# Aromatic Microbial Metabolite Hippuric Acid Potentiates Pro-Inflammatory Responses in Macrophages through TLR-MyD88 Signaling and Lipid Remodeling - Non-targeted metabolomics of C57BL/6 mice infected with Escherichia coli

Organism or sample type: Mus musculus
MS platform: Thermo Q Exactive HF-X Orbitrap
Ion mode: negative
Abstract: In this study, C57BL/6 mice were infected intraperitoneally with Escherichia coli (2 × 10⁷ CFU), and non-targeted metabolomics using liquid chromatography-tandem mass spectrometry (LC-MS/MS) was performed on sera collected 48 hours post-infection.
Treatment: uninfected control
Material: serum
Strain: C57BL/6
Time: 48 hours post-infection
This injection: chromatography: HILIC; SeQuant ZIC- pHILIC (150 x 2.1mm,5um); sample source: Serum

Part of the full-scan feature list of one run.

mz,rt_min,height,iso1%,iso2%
75.0087,2.05,1.1e8,-,-
75.0087,2.07,1.6e8,-,-
188.9863,2.07,1.6e7,-,-
75.0087,2.11,3.1e8,-,-
75.0087,2.13,2.8e8,3,-
166.0542,2.15,7.0e6,-,-
75.0087,2.18,3.8e8,2,1
75.0087,2.22,4.1e8,-,-
75.0087,2.24,4.3e8,3,-
172.9913,2.24,1.2e7,-,-
94.9806,2.26,8.6e6,-,-
75.0087,2.33,4.1e8,0,1
76.0121,2.35,9.7e6,-,-
75.0087,2.37,4.0e8,0,1
94.9806,2.41,9.6e6,-,-
75.0087,2.46,3.3e8,2,-
126.0608,2.50,5.1e6,-,-
282.2519,2.52,1.4e7,9,-
253.2175,2.54,1.7e7,19,4
187.0070,2.54,1.3e7,-,-
227.2017,2.54,9.2e6,15,-
112.9855,2.54,5.1e6,-,-
187.0071,2.58,1.2e7,-,-
75.0087,2.59,2.6e8,2,-
126.0608,2.61,1.5e7,-,-
91.0220,2.65,5.4e6,-,-
187.0070,2.67,1.2e7,-,-
93.0345,2.67,9.1e6,6,-
434.2395,2.67,5.5e6,12,-
628.3265,2.67,5.2e6,37,-
75.0087,2.69,2.5e8,2,-
435.2518,2.69,1.8e7,22,3
192.0667,2.69,1.6e7,11,-
94.9806,2.69,1.2e7,-,-
459.2521,2.69,8.6e6,40,-
604.3266,2.69,7.7e6,32,-
494.3256,2.69,7.2e6,28,5
518.3255,2.69,6.2e6,34,-
112.9855,2.69,6.2e6,-,-
582.3424,2.71,1.1e7,31,-
